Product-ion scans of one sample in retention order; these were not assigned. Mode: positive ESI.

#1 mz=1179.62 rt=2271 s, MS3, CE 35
850.369 61
913.585 44
1046.477 46
1048.607 54
1080.761 49
1116.750 45
1143.438 61
1144.626 223
1161.683 999
1162.698 162

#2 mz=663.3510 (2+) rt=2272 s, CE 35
429.179 100
461.314 219
574.320 142
581.310 98
752.449 157
865.593 554
897.475 267
984.596 151
1161.741 116
1179.554 999

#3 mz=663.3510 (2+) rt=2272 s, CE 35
429.147 126
461.228 249
581.389 113
752.375 158
865.465 476
866.549 156
897.508 282
984.570 150
1179.609 999
1180.659 283

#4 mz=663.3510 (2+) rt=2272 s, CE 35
429.215 190
461.204 343
654.525 188
865.508 654
866.537 365
897.583 373
898.622 224
984.484 168
1179.595 865
1180.587 999

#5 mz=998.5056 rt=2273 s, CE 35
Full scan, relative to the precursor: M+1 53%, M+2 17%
524.352 64
570.312 774
657.315 391
734.363 48
752.522 99
786.237 104
837.559 41
847.559 254
865.466 999
980.488 139

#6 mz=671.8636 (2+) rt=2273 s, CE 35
611.091 320
631.491 671
645.428 384
654.059 359
749.812 356
764.024 512
807.295 361
815.722 440
837.655 999
885.993 331

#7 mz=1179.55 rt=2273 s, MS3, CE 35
751.432 44
820.534 71
850.379 90
946.761 82
963.668 59
1066.570 55
1143.520 63
1144.602 90
1161.550 999
1162.697 155

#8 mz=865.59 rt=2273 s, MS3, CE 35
437.307 95
536.340 88
623.402 111
649.455 192
732.546 165
734.425 136
760.513 90
820.574 84
837.575 131
847.503 999

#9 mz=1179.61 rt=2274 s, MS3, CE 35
551.373 56
802.535 43
838.448 57
850.634 87
875.552 41
919.509 57
1143.601 176
1144.597 45
1161.591 999
1162.631 228

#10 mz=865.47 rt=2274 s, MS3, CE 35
437.296 70
605.430 75
649.527 118
732.388 111
734.352 106
752.415 80
760.565 131
778.610 84
829.418 69
847.548 999

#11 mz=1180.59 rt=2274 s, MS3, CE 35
820.561 71
964.648 78
1117.590 56
1144.051 126
1144.730 139
1145.688 65
1151.826 80
1161.602 682
1162.701 999
1163.569 117

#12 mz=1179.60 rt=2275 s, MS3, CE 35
524.531 46
551.410 35
748.553 32
820.378 46
931.477 49
1030.376 36
1143.802 194
1144.732 47
1161.622 999
1162.674 111

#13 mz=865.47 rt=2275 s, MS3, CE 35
522.173 84
536.447 75
605.356 74
635.287 136
649.403 189
732.417 218
734.474 120
778.537 78
819.399 75
847.569 999

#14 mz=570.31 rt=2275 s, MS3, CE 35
195.107 108
296.314 85
306.368 105
312.148 80
324.330 379
340.099 141
409.388 415
437.348 999
473.357 537
553.410 84

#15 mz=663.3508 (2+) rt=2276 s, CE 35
429.273 104
461.328 222
574.374 105
581.298 101
752.389 166
865.489 524
897.577 285
984.485 155
1161.665 96
1179.557 999

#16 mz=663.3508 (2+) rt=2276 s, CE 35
429.190 151
461.253 264
574.308 110
581.409 137
752.362 161
865.525 527
897.555 307
984.476 155
1179.614 999
1180.696 250

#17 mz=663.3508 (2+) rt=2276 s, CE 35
429.295 167
461.209 362
752.492 173
865.464 668
866.514 451
897.561 267
898.530 319
984.537 210
1179.622 894
1180.565 999

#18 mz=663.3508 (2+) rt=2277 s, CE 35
461.199 125
462.226 121
753.382 125
865.637 207
866.559 292
867.507 234
898.685 185
899.634 195
1180.738 349
1181.596 999

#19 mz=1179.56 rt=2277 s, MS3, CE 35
820.536 71
822.477 51
838.458 46
937.585 46
1032.535 67
1050.453 52
1143.828 83
1144.613 124
1161.647 999
1162.680 175

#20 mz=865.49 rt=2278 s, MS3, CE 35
437.315 75
536.306 129
649.379 166
732.417 79
734.348 70
752.386 58
760.305 68
829.460 99
837.437 97
847.544 999

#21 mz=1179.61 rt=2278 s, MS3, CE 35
524.584 46
832.569 82
964.435 60
1066.590 53
1080.561 74
1143.757 88
1144.628 50
1151.829 75
1161.559 999
1162.528 180

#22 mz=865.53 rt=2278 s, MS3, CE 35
536.382 171
649.376 155
653.493 82
704.601 75
732.589 75
734.454 189
752.541 164
778.493 108
837.496 136
847.426 999

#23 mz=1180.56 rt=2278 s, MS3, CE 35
821.055 71
838.715 90
919.598 48
963.677 58
964.433 40
1144.599 197
1145.749 94
1161.604 788
1162.728 999
1163.637 101

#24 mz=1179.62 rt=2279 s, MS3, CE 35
551.448 106
751.064 88
919.332 92
931.585 66
979.658 90
1062.956 99
1066.626 66
1143.582 91
1161.542 999
1162.482 228

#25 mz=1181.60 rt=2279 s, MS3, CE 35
527.674 84
635.776 99
770.569 152
833.536 95
920.520 91
1047.861 90
1145.665 251
1162.737 999
1163.597 637
1164.638 233

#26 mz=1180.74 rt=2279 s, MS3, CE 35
552.341 86
638.420 82
821.380 144
851.482 95
920.530 136
1075.647 184
1144.653 226
1145.495 138
1162.602 999
1163.466 364

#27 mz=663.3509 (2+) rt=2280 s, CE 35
429.162 254
462.194 292
865.526 559
866.526 749
867.590 426
898.576 486
899.551 385
985.601 226
1180.525 962
1181.604 999

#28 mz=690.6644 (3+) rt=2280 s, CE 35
608.946 456
619.009 999
630.974 360
636.893 187
678.882 387
796.702 293
895.705 361
904.789 276
936.809 226
1941.530 243

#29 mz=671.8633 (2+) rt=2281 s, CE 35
613.608 472
659.163 582
661.382 559
763.837 411
774.564 437
794.155 419
808.352 530
821.716 415
837.605 675
886.461 999

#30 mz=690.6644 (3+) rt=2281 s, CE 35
608.883 571
618.846 999
630.848 262
678.851 507
796.658 486
895.669 679
904.703 258
1904.672 317
1967.293 256
1989.456 375

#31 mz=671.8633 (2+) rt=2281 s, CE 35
493.421 370
654.152 273
655.523 257
659.591 278
808.400 470
837.627 999
838.656 327
840.804 354
858.805 318
885.951 334

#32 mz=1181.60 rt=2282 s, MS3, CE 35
833.566 101
838.660 73
964.639 102
1075.194 71
1128.456 101
1144.600 136
1145.600 124
1162.481 999
1163.690 785
1164.780 65

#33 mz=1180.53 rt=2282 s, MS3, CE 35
493.168 70
820.472 93
920.491 112
937.375 80
1029.508 87
1075.786 117
1144.689 71
1145.763 106
1162.598 999
1163.736 161

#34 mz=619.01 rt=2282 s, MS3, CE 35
263.182 999
347.760 88
392.783 70
425.850 282
434.362 89
440.407 101
489.128 241
552.633 119
563.765 240
604.062 171

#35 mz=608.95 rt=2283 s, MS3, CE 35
263.206 555
344.122 178
374.090 188
410.935 145
508.865 170
537.476 350
553.919 999
559.236 290
597.251 352
599.680 141

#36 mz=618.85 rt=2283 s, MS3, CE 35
263.255 544
264.253 163
395.764 228
425.876 228
439.991 639
485.205 134
531.260 461
543.390 247
563.938 999
600.500 249

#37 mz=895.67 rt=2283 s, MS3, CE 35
742.460 94
748.756 48
776.257 81
781.461 181
782.184 130
787.394 130
796.791 999
859.538 63
868.892 195
877.714 210

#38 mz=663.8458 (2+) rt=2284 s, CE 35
429.221 215
462.242 439
575.326 308
752.393 359
865.514 999
866.512 365
898.543 630
985.545 299
1179.590 243
1180.629 979

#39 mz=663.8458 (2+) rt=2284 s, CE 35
462.234 581
575.359 330
753.406 327
865.448 883
866.555 999
898.672 579
899.674 626
986.551 336
1180.479 566
1181.578 978

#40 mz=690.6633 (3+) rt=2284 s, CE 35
608.952 324
618.963 999
630.580 221
678.974 370
796.741 380
886.810 181
895.699 370
904.768 251
936.688 183
1972.820 239

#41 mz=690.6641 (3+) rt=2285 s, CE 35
608.924 373
618.881 999
630.768 230
678.814 401
796.654 338
895.645 364
904.640 237
927.712 174
936.771 193
1975.900 368

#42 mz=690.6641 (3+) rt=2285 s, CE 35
608.853 370
619.076 999
630.881 261
673.134 225
679.022 675
796.706 249
895.768 345
904.706 201
936.874 176
1981.927 230

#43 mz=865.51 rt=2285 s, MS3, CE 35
437.167 68
635.650 64
649.332 109
653.392 81
732.404 159
734.392 162
752.201 87
760.438 84
837.330 108
847.460 999

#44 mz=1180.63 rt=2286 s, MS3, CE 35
635.393 96
716.604 126
866.782 105
964.679 105
1031.697 91
1075.701 75
1144.436 92
1161.597 246
1162.577 999
1163.601 150

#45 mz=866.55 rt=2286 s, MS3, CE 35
537.402 68
650.473 91
707.150 58
733.408 80
735.474 82
753.527 69
779.543 58
821.513 73
830.569 55
848.504 999

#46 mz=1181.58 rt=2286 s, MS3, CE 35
735.168 135
753.603 233
770.512 157
1048.579 293
1068.246 147
1137.207 138
1145.347 254
1145.956 137
1162.542 430
1163.677 999

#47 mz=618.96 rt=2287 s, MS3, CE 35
263.219 999
264.380 310
386.011 332
439.987 722
472.005 169
483.666 172
488.857 435
528.450 209
552.478 110
563.934 496

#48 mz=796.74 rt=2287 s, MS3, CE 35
526.599 132
711.465 51
714.629 172
715.797 51
723.396 78
724.653 59
774.298 63
778.812 237
787.601 999
788.302 177

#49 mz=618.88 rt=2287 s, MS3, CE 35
226.218 69
263.157 840
425.889 122
439.771 306
479.577 73
563.879 999
570.309 46
608.927 315

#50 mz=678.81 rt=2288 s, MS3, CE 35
392.060 137
608.847 333
609.805 248
612.883 461
613.914 148
618.805 999
619.461 301
620.668 611
625.147 454
657.086 198

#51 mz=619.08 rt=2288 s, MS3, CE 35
263.077 910
389.459 182
439.779 422
485.877 179
563.758 999
564.448 370
585.755 394
604.089 170
607.566 349
609.340 169

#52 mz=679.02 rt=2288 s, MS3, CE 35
554.638 274
609.297 785
612.636 283
618.941 999
624.794 137
657.155 263
661.574 177
666.869 322
668.170 163
669.495 183

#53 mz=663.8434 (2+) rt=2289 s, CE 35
429.242 222
462.362 375
575.419 293
752.399 381
865.495 999
897.576 148
898.562 657
985.565 262
1179.694 411
1180.714 519

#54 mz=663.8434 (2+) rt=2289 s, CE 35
429.266 206
462.257 403
575.398 278
752.437 378
865.484 999
866.515 189
898.461 677
985.493 269
1179.943 235
1180.667 512

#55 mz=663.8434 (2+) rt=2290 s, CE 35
429.263 334
462.174 745
575.362 355
752.380 429
865.454 999
866.504 808
898.536 679
899.530 548
1180.542 603
1181.595 531

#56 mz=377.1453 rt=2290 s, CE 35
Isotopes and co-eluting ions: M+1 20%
243.071 999
359.225 203

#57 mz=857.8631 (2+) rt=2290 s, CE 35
569.434 216
644.480 129
776.317 198
781.174 131
791.607 221
839.693 999
898.553 298
930.514 159
1059.128 167
1146.208 256

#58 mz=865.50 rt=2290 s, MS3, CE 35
437.277 70
605.195 52
649.511 121
718.418 60
732.553 157
734.315 75
760.493 77
820.640 80
837.524 123
847.545 999

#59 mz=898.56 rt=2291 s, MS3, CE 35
437.332 159
455.353 86
496.568 79
552.339 999
575.406 78
653.326 146
734.538 223
752.479 260
880.555 130
881.534 184

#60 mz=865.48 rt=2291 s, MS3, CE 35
437.206 63
536.353 234
649.487 143
732.589 77
734.108 119
734.789 67
752.339 156
829.621 72
837.493 93
847.604 999

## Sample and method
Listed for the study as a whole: food metagenome, blank sample
Instrument: LTQ-FT (Thermo Fisher Scientific)
Run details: food: Lactic acid bacteria beverages; organism: food metagenome
Data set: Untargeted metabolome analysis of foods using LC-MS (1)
